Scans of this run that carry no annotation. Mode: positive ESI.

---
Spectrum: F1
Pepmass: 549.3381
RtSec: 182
peak_mz: [547.333, 133.086, 89.060, 177.112, 221.137, 265.163, 309.192, 503.306, 134.089, 353.217, 131.070, 175.097, 90.064, 459.279]
height: [100, 89, 83, 50, 16, 12, 9, 8, 8, 7, 7, 6, 6, 5]

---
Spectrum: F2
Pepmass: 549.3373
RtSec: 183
peak_mz: [133.086, 547.331, 89.060, 177.112, 221.137, 265.164, 87.045, 175.096, 371.226, 353.212, 549.330, 309.195, 131.072, 459.284]
height: [100, 99, 75, 52, 19, 14, 10, 8, 7, 5, 5, 5, 5, 4]

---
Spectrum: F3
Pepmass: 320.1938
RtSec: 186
peak_mz: [320.190, 247.100, 142.159, 179.036, 249.096, 191.038, 318.671, 318.173, 86.098, 248.098, 193.036, 164.024, 205.053, 155.061]
height: [100, 63, 34, 21, 13, 11, 7, 6, 6, 5, 5, 4, 4, 3]

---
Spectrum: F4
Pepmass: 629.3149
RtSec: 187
peak_mz: [629.315, 627.317, 311.077, 149.063, 337.686, 464.224, 140.074, 547.277, 622.940, 227.104, 372.166, 437.993, 464.261, 625.677]
height: [100, 43, 6, 5, 5, 5, 5, 5, 5, 4, 4, 4, 4, 4]

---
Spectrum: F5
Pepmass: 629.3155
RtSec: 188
peak_mz: [627.319, 629.314, 569.315, 525.145, 609.741, 627.493, 567.300, 155.074, 570.316, 627.188, 95.050, 183.103, 494.929]
height: [100, 43, 6, 3, 2, 2, 2, 2, 2, 2, 2, 2, 2]

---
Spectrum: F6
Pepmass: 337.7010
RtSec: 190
peak_mz: [89.059, 166.091, 329.191, 133.085, 188.105, 144.079, 210.116, 177.110, 87.046, 178.118, 315.148, 173.077, 183.081, 258.194]
height: [100, 69, 55, 49, 46, 43, 24, 17, 16, 12, 11, 10, 10, 9]

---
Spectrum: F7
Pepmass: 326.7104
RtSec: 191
peak_mz: [182.081, 164.072, 133.085, 89.060, 136.077, 177.109, 124.079, 221.141, 199.127, 325.191, 146.095, 155.102, 165.072, 178.115]
height: [100, 67, 65, 35, 32, 16, 15, 14, 13, 13, 12, 11, 11, 10]

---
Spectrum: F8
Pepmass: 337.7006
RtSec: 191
peak_mz: [89.059, 188.103, 166.089, 329.186, 144.079, 177.115, 133.087, 315.153, 90.064, 232.131, 254.146, 318.698, 210.110, 276.156]
height: [100, 36, 35, 33, 30, 30, 28, 23, 22, 21, 17, 16, 15, 13]

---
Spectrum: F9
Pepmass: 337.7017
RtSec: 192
peak_mz: [89.059, 329.186, 166.090, 133.088, 144.078, 188.106, 210.117, 221.138, 315.149, 177.108, 87.048, 199.124, 319.202, 283.157]
height: [100, 59, 45, 42, 33, 30, 26, 22, 21, 21, 18, 16, 16, 12]

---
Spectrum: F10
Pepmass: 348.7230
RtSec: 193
peak_mz: [89.060, 177.111, 133.085, 155.100, 347.163, 199.126, 216.121, 340.214, 146.095, 90.060, 221.136, 103.041, 134.090, 168.108]
height: [100, 56, 55, 22, 13, 12, 10, 9, 8, 8, 8, 7, 7, 6]

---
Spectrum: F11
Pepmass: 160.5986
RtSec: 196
peak_mz: [144.068, 114.130, 143.058, 142.966, 145.056, 151.014, 153.012]
height: [100, 89, 78, 67, 61, 61, 61]

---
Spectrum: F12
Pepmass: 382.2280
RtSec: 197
peak_mz: [133.086, 89.060, 373.210, 144.078, 188.104, 210.116, 177.112, 373.714, 166.093, 362.718, 90.062, 232.132, 363.231, 178.116]
height: [100, 100, 55, 53, 51, 40, 38, 35, 26, 24, 22, 22, 20, 15]

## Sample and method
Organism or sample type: Homo sapiens
MS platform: maXis
Study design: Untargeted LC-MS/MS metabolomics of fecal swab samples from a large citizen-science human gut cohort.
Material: feces
Extract: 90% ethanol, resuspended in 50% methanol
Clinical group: healthy
Dataset: AmericanGut3K dataset
Tags: Fecal
